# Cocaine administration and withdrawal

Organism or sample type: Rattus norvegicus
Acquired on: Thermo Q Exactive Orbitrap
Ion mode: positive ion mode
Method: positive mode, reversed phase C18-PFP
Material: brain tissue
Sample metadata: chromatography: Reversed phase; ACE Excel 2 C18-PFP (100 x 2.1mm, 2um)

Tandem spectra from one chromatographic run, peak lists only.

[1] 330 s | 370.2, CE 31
{243.2 | 1213; 261.3 | 4402; 335.2 | 1615; 353.2 | 10000}

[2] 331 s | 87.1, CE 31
{55.1 | 10000; 57.1 | 752; 69.1 | 5762}

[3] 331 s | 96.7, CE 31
{55.1 | 10000; 68.2 | 738; 69.1 | 966; 79.1 | 1727; 97.0 | 1120}

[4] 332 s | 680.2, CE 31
{267.4 | 1392; 351.0 | 3103; 463.4 | 1744; 493.4 | 1499; 517.1 | 3350; 518.1 | 4116; 530.4 | 3291; 531.2 | 2194; 579.6 | 1428; 590.2 | 6562; 604.8 | 1567; 619.5 | 3250; 625.2 | 1484; 635.4 | 3423; 636.7 | 2532; 644.4 | 3376; 645.6 | 1949; 646.7 | 1394; 647.6 | 6035; 648.6 | 2588; 651.3 | 2622; 652.4 | 1686; 657.0 | 2321; 661.0 | 5117; 662.2 | 10000; 663.3 | 3374; 670.1 | 2903; 671.3 | 1448}

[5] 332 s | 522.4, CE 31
{177.1 | 435; 184.1 | 10000; 216.3 | 457; 216.9 | 678; 288.2 | 594; 289.0 | 3125; 360.3 | 452; 361.0 | 715; 433.0 | 803; 503.7 | 452; 504.5 | 8433; 505.2 | 6548}

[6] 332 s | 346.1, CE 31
{285.1 | 721; 311.2 | 2520; 313.0 | 1213; 315.1 | 303; 327.1 | 311; 328.5 | 1387; 329.2 | 10000}

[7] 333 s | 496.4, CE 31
{184.1 | 3547; 439.2 | 624; 478.4 | 10000; 479.4 | 732}

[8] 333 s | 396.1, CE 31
{153.1 | 250; 203.3 | 273; 269.3 | 1672; 287.2 | 5259; 361.3 | 1180; 379.2 | 10000}

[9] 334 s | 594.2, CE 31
{216.0 | 315; 216.7 | 1124; 288.9 | 6196; 359.9 | 236; 360.8 | 1960; 432.1 | 275; 433.0 | 2125; 504.2 | 413; 505.0 | 1045; 577.0 | 10000}

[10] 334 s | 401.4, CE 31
{149.0 | 1310; 254.9 | 1050; 257.0 | 1493; 258.1 | 1117; 280.9 | 2267; 296.3 | 1052; 300.9 | 1118; 311.7 | 2568; 312.6 | 1658; 326.7 | 1375; 330.3 | 1108; 338.9 | 1420; 341.2 | 2162; 342.2 | 3096; 343.3 | 2910; 348.6 | 940; 355.3 | 1251; 356.1 | 2322; 358.1 | 873; 365.6 | 774; 367.2 | 862; 368.0 | 933; 369.1 | 8066; 371.6 | 1301; 372.5 | 1056; 383.2 | 10000; 384.1 | 2676; 392.8 | 6133}

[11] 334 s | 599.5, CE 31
{210.0 | 524; 216.4 | 1069; 218.7 | 632; 276.7 | 473; 290.1 | 3752; 291.4 | 1548; 292.6 | 1713; 339.5 | 600; 353.3 | 797; 360.1 | 475; 362.3 | 393; 435.6 | 2167; 437.2 | 2529; 471.3 | 1744; 508.7 | 564; 515.1 | 515; 523.3 | 751; 525.2 | 902; 527.7 | 1172; 539.1 | 536; 549.2 | 392; 550.6 | 804; 552.0 | 971; 563.5 | 615; 565.8 | 1385; 581.1 | 10000; 582.2 | 1024; 599.6 | 9395}

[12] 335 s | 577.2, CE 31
{247.3 | 1799; 375.4 | 1615; 461.0 | 1664; 486.6 | 1586; 492.4 | 2471; 496.7 | 1829; 504.3 | 1836; 505.7 | 1676; 515.4 | 1963; 516.4 | 1985; 517.0 | 4575; 520.4 | 5020; 530.3 | 2250; 531.3 | 2108; 532.5 | 2046; 535.2 | 3899; 543.3 | 2695; 544.5 | 4995; 545.3 | 5596; 546.3 | 2913; 547.2 | 3718; 557.4 | 1611; 558.3 | 7183; 559.5 | 10000; 560.3 | 3911; 567.3 | 3086; 568.4 | 1763; 575.5 | 1619}

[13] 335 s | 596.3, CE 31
{216.7 | 925; 217.9 | 385; 288.2 | 481; 289.1 | 4153; 290.0 | 2396; 360.2 | 202; 361.0 | 1166; 361.9 | 1250; 432.9 | 828; 433.9 | 1599; 505.2 | 584; 506.0 | 1180; 577.4 | 4336; 578.1 | 10000; 579.2 | 703}

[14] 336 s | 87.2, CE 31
{55.1 | 10000; 57.1 | 1155; 69.2 | 6123}

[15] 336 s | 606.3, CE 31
{243.4 | 313; 261.3 | 211; 311.4 | 1373; 335.3 | 384; 555.3 | 536; 556.4 | 805; 557.4 | 435; 571.4 | 6787; 572.7 | 321; 573.6 | 340; 587.1 | 2117; 588.2 | 2430; 589.3 | 10000}

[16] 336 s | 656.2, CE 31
{221.3 | 1635; 301.2 | 3586; 303.3 | 6001; 317.1 | 2893; 320.8 | 3445; 346.3 | 1676; 377.4 | 2145; 379.2 | 2891; 418.2 | 2678; 451.1 | 1888; 569.7 | 1775; 587.6 | 2183; 593.2 | 2661; 594.8 | 2375; 599.3 | 1620; 600.9 | 2246; 609.4 | 2869; 611.4 | 2815; 614.3 | 1947; 623.4 | 10000; 624.5 | 5654; 625.7 | 2927; 637.0 | 6953; 637.6 | 9849; 638.7 | 5117; 639.6 | 2673; 642.7 | 1603; 644.1 | 3896}

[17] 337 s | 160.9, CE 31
{101.1 | 207; 114.2 | 277; 115.1 | 235; 117.0 | 398; 118.1 | 576; 128.0 | 1046; 129.0 | 10000; 132.1 | 354; 133.2 | 412; 142.1 | 410; 143.1 | 1337; 144.2 | 474}

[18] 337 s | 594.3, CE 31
{215.9 | 365; 216.8 | 1266; 288.3 | 691; 289.0 | 5088; 309.4 | 404; 360.9 | 1880; 432.2 | 701; 433.0 | 1719; 504.5 | 685; 505.2 | 943; 559.3 | 413; 560.6 | 461; 561.5 | 1440; 562.4 | 902; 575.5 | 329; 576.4 | 1233; 577.1 | 10000}

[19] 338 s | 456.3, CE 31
{439.2 | 10000}

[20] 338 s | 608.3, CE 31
{261.1 | 249; 267.1 | 369; 311.3 | 1713; 312.4 | 709; 335.4 | 469; 336.4 | 320; 337.5 | 283; 449.5 | 202; 463.5 | 315; 532.8 | 222; 546.7 | 220; 549.4 | 213; 551.2 | 349; 557.3 | 297; 558.4 | 293; 559.4 | 903; 563.1 | 246; 571.5 | 1525; 572.4 | 3010; 573.6 | 302; 574.6 | 535; 575.5 | 734; 576.4 | 442; 588.6 | 980; 589.4 | 6099; 590.4 | 10000; 591.3 | 8970}

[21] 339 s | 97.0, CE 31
{55.2 | 10000; 67.3 | 1311; 69.2 | 4729; 79.0 | 5190; 97.3 | 2145}

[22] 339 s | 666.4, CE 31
{215.8 | 225; 216.8 | 1470; 287.6 | 220; 288.9 | 10000; 360.0 | 204; 360.8 | 3438; 431.3 | 1659; 432.4 | 1105; 433.0 | 2854; 504.9 | 3550; 576.0 | 503; 577.1 | 1865; 648.5 | 3206; 649.1 | 9141}

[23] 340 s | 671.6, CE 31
{261.9 | 2202; 307.2 | 1857; 352.1 | 1395; 361.5 | 2754; 364.0 | 1532; 364.8 | 2700; 367.4 | 7124; 403.5 | 2085; 415.2 | 1600; 417.9 | 2710; 433.4 | 4414; 445.4 | 1429; 528.4 | 1808; 557.9 | 1613; 599.5 | 3933; 600.7 | 5527; 601.6 | 1567; 607.4 | 4009; 620.5 | 2129; 627.8 | 2964; 636.0 | 3262; 638.5 | 2593; 639.3 | 2791; 640.7 | 5010; 643.3 | 2422; 652.6 | 5610; 653.6 | 10000; 671.6 | 1355}

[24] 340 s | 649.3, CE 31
{321.4 | 1116; 343.2 | 1829; 373.1 | 983; 391.5 | 1061; 395.0 | 2211; 429.1 | 1149; 431.7 | 1007; 503.0 | 1055; 570.0 | 1970; 575.6 | 1124; 577.4 | 1081; 588.2 | 1654; 589.1 | 995; 603.9 | 989; 605.2 | 1960; 607.8 | 1221; 610.9 | 1271; 615.3 | 1086; 616.4 | 3936; 617.5 | 1913; 619.0 | 1201; 622.8 | 974; 629.9 | 3281; 630.7 | 1168; 631.7 | 2173; 636.6 | 2150; 647.6 | 10000; 649.6 | 995}

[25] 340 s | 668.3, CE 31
{215.8 | 212; 216.7 | 720; 217.6 | 279; 288.4 | 759; 289.0 | 4263; 290.0 | 2612; 360.9 | 1594; 362.0 | 1229; 431.2 | 227; 432.3 | 707; 433.0 | 1542; 434.0 | 2087; 505.0 | 1218; 505.9 | 1881; 576.6 | 206; 577.3 | 515; 578.1 | 849; 649.4 | 2094; 650.1 | 10000}

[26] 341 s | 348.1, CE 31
{202.4 | 235; 223.0 | 543; 263.2 | 519; 265.2 | 639; 271.1 | 309; 273.2 | 230; 275.2 | 263; 277.1 | 737; 289.2 | 282; 291.2 | 710; 297.3 | 390; 299.5 | 215; 303.2 | 618; 305.2 | 314; 315.2 | 380; 316.4 | 205; 319.2 | 453; 321.2 | 403; 329.3 | 504; 331.1 | 10000; 341.5 | 201; 343.3 | 388}

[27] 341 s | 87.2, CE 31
{55.1 | 10000; 57.1 | 827; 69.1 | 6235; 87.1 | 286}

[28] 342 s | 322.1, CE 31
{121.1 | 328; 135.2 | 352; 149.1 | 248; 153.1 | 218; 161.2 | 404; 163.1 | 213; 167.1 | 280; 177.2 | 381; 181.1 | 242; 189.1 | 202; 193.2 | 273; 203.3 | 324; 207.2 | 652; 209.2 | 279; 217.2 | 327; 221.2 | 1086; 223.2 | 329; 235.3 | 359; 245.3 | 223; 259.2 | 293; 269.3 | 1006; 287.2 | 1464; 305.3 | 10000}

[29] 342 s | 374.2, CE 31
{149.2 | 804; 188.2 | 718; 218.8 | 682; 273.5 | 1180; 281.2 | 1609; 302.2 | 833; 305.3 | 831; 310.9 | 901; 313.0 | 3835; 314.3 | 901; 327.1 | 1437; 329.6 | 791; 331.3 | 670; 337.8 | 884; 338.8 | 1105; 339.4 | 1943; 341.0 | 8252; 342.0 | 1951; 343.1 | 1710; 345.2 | 2102; 346.2 | 1271; 347.1 | 1685; 355.1 | 6030; 356.3 | 1899; 357.1 | 10000; 358.4 | 1592; 359.0 | 1070; 362.9 | 664}

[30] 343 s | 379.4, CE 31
{144.3 | 354; 144.9 | 1411; 213.6 | 314; 216.3 | 717; 217.0 | 429; 251.1 | 294; 288.9 | 3069; 290.0 | 344; 305.3 | 369; 308.4 | 253; 320.2 | 318; 343.1 | 568; 346.8 | 2125; 348.5 | 322; 360.9 | 10000; 362.0 | 1852; 363.4 | 673; 370.8 | 283}

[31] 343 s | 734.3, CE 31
{343.3 | 2272; 377.0 | 2302; 477.9 | 3125; 559.2 | 2136; 577.4 | 6821; 578.5 | 2220; 587.6 | 1682; 589.7 | 3933; 602.4 | 2332; 615.5 | 1703; 631.6 | 1825; 644.5 | 1990; 659.3 | 3442; 670.5 | 2159; 672.8 | 3022; 675.0 | 3035; 676.8 | 1902; 687.6 | 2384; 691.5 | 2184; 700.5 | 2812; 701.6 | 10000; 702.6 | 5161; 703.6 | 3044; 714.6 | 7100; 715.5 | 8994; 716.3 | 4302; 717.2 | 2510; 720.6 | 2128}

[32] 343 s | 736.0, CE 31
{317.7 | 1495; 343.2 | 1648; 347.2 | 1500; 375.3 | 2246; 441.2 | 2091; 455.3 | 2012; 463.6 | 2411; 478.7 | 1754; 547.3 | 1803; 647.1 | 1820; 659.8 | 2502; 660.8 | 2476; 661.8 | 1411; 663.5 | 1422; 667.4 | 2383; 670.3 | 3074; 673.7 | 3369; 674.8 | 3022; 689.1 | 1451; 690.6 | 3403; 692.8 | 2020; 702.5 | 10000; 703.4 | 7822; 705.4 | 2334; 716.6 | 4219; 717.4 | 8218; 718.4 | 2349; 726.4 | 1615}

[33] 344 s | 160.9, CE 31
{118.2 | 206; 129.0 | 10000; 142.3 | 229; 143.1 | 607; 144.1 | 240}

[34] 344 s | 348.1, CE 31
{119.1 | 663; 121.2 | 836; 133.2 | 714; 135.3 | 992; 147.2 | 804; 159.2 | 615; 161.2 | 1212; 163.2 | 695; 173.3 | 679; 175.1 | 1710; 177.1 | 602; 187.3 | 641; 189.1 | 1644; 195.2 | 616; 203.2 | 1295; 221.2 | 809; 223.2 | 714; 235.2 | 983; 247.3 | 991; 249.2 | 1371; 261.2 | 1242; 275.3 | 1176; 279.3 | 917; 289.3 | 663; 313.5 | 968; 329.2 | 678; 330.8 | 1799; 331.4 | 10000}

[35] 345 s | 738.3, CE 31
{216.8 | 379; 288.2 | 889; 289.0 | 9170; 359.3 | 254; 360.1 | 548; 360.9 | 3088; 432.5 | 2993; 433.2 | 1732; 503.8 | 844; 504.9 | 3198; 576.9 | 2135; 595.5 | 874; 596.5 | 346; 647.8 | 432; 649.1 | 1625; 669.0 | 234; 695.5 | 533; 705.3 | 203; 718.6 | 313; 719.5 | 589; 721.0 | 10000}

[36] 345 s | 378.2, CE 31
{144.1 | 346; 145.1 | 1560; 180.5 | 457; 181.1 | 841; 189.0 | 632; 216.5 | 1658; 217.1 | 523; 224.6 | 623; 225.3 | 1333; 247.9 | 316; 261.2 | 786; 288.3 | 504; 289.0 | 2764; 294.3 | 882; 303.2 | 358; 308.3 | 465; 317.3 | 433; 319.6 | 373; 336.8 | 350; 345.3 | 949; 346.3 | 1898; 347.3 | 1395; 348.1 | 702; 349.3 | 719; 359.5 | 1205; 360.4 | 1127; 361.0 | 10000; 362.4 | 349}

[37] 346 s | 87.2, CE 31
{55.2 | 10000; 56.2 | 202; 57.2 | 1015; 69.1 | 7451}

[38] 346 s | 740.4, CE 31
{216.7 | 352; 288.2 | 1342; 289.0 | 6738; 290.0 | 1967; 360.1 | 779; 360.9 | 2786; 362.0 | 1028; 431.4 | 384; 432.2 | 750; 433.0 | 3777; 434.1 | 1313; 503.9 | 653; 504.9 | 3174; 506.0 | 1133; 575.7 | 316; 576.8 | 1941; 578.0 | 1047; 648.1 | 483; 649.1 | 1252; 650.1 | 978; 720.3 | 950; 721.1 | 10000; 722.1 | 7129}

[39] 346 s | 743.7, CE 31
{291.0 | 951; 363.7 | 1060; 434.6 | 955; 435.3 | 754; 436.2 | 1046; 542.2 | 759; 569.0 | 829; 579.3 | 1930; 589.8 | 783; 601.5 | 1545; 602.9 | 1396; 634.4 | 969; 636.5 | 1075; 653.1 | 1683; 662.3 | 1078; 672.8 | 1323; 678.1 | 1010; 681.1 | 825; 683.5 | 2156; 693.0 | 927; 694.4 | 1772; 699.7 | 915; 710.3 | 2184; 711.3 | 1902; 723.6 | 991; 724.6 | 3335; 725.3 | 10000; 734.9 | 1305}

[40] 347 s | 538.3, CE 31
{221.1 | 526; 253.3 | 427; 281.2 | 4585; 282.2 | 2849; 283.3 | 3115; 298.6 | 505; 299.5 | 1327; 351.2 | 569; 405.4 | 787; 423.8 | 544; 425.2 | 502; 455.4 | 593; 463.4 | 673; 475.0 | 698; 477.3 | 973; 478.4 | 517; 493.3 | 531; 501.2 | 478; 503.9 | 2266; 505.3 | 5698; 506.5 | 2751; 507.4 | 832; 509.1 | 605; 519.6 | 10000; 520.4 | 1636; 521.1 | 6318; 523.1 | 601; 526.3 | 2341}

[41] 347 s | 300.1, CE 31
{267.1 | 421; 283.1 | 10000}

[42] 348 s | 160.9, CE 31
{114.1 | 214; 117.1 | 264; 118.1 | 210; 128.3 | 694; 129.0 | 10000; 142.1 | 282; 143.1 | 593}

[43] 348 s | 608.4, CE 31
{309.4 | 206; 340.4 | 228; 559.5 | 1461; 572.4 | 561; 575.3 | 345; 589.0 | 347; 590.3 | 3235; 591.2 | 10000}

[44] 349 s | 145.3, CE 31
{85.1 | 10000; 86.1 | 645; 99.1 | 319; 103.3 | 440; 127.1 | 4832}

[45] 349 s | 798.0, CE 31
{314.1 | 2913; 407.1 | 2101; 520.5 | 7168; 537.9 | 4309; 640.5 | 1339; 655.3 | 2163; 682.4 | 5298; 687.3 | 6812; 694.9 | 1975; 707.5 | 1776; 715.6 | 3447; 723.3 | 1866; 730.1 | 1763; 731.1 | 1898; 732.7 | 4966; 733.4 | 3137; 736.9 | 1676; 743.7 | 1556; 751.3 | 3545; 760.0 | 1580; 761.6 | 3037; 763.1 | 1648; 764.4 | 3801; 765.4 | 3723; 778.6 | 4558; 779.3 | 2484; 780.3 | 10000; 788.1 | 1351}

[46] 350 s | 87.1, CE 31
{55.1 | 10000; 57.1 | 1127; 69.1 | 5518}

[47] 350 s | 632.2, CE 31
{252.3 | 329; 264.3 | 10000; 282.4 | 721; 368.4 | 609; 393.2 | 2208; 394.3 | 536; 395.3 | 1244; 410.5 | 235; 412.7 | 357; 598.4 | 250; 599.5 | 1609; 600.6 | 498; 602.5 | 761; 612.7 | 311; 614.4 | 3206; 617.2 | 329}

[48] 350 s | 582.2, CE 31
{301.0 | 255; 302.3 | 253; 303.3 | 379; 311.0 | 249; 313.2 | 463; 314.4 | 375; 323.3 | 395; 324.3 | 382; 325.2 | 649; 506.6 | 267; 507.3 | 338; 509.6 | 424; 521.2 | 2517; 522.4 | 423; 531.5 | 294; 535.5 | 807; 537.3 | 266; 539.4 | 253; 545.1 | 395; 549.2 | 10000; 550.5 | 580; 551.4 | 811; 563.3 | 2296; 564.4 | 1284; 565.8 | 822; 566.7 | 1176; 567.9 | 245; 580.7 | 316}

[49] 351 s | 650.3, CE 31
{295.4 | 6055; 323.3 | 2893; 325.1 | 2299; 349.2 | 2457; 362.8 | 2396; 365.4 | 2803; 366.2 | 2725; 371.4 | 4177; 381.2 | 5786; 395.4 | 5059; 408.3 | 4883; 409.3 | 5718; 410.3 | 6006; 491.4 | 3535; 537.3 | 2491; 573.7 | 2939; 588.9 | 2888; 590.0 | 2520; 607.4 | 3604; 616.6 | 5308; 617.6 | 6816; 619.5 | 5713; 630.6 | 2620; 631.5 | 10000; 632.5 | 7646; 633.3 | 3618; 648.7 | 6685; 650.2 | 4380}

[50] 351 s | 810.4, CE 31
{288.0 | 701; 288.9 | 10000; 295.6 | 261; 296.4 | 269; 359.5 | 522; 360.8 | 5513; 432.0 | 1359; 433.0 | 5791; 502.8 | 399; 504.1 | 1444; 505.1 | 4207; 551.3 | 777; 552.4 | 1659; 575.4 | 449; 576.4 | 837; 577.0 | 2559; 648.3 | 1154; 649.2 | 1987; 720.1 | 486; 721.0 | 1748; 749.4 | 1185; 750.5 | 637; 773.5 | 236; 790.6 | 262; 791.6 | 278; 792.6 | 2290; 793.3 | 6152; 800.0 | 252}

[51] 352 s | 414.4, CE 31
{171.0 | 1222; 181.0 | 751; 189.0 | 1234; 225.1 | 490; 261.1 | 779; 295.2 | 2703; 296.4 | 580; 301.1 | 10000; 302.3 | 2136; 305.3 | 615; 313.1 | 566; 321.2 | 907; 327.3 | 496; 339.3 | 693; 353.7 | 509; 367.3 | 533; 369.3 | 2766; 371.3 | 4021; 381.2 | 3801; 382.2 | 712; 383.3 | 937; 385.1 | 1667; 386.2 | 694; 387.2 | 753; 389.3 | 605; 395.3 | 2340; 396.6 | 1475; 397.4 | 633}
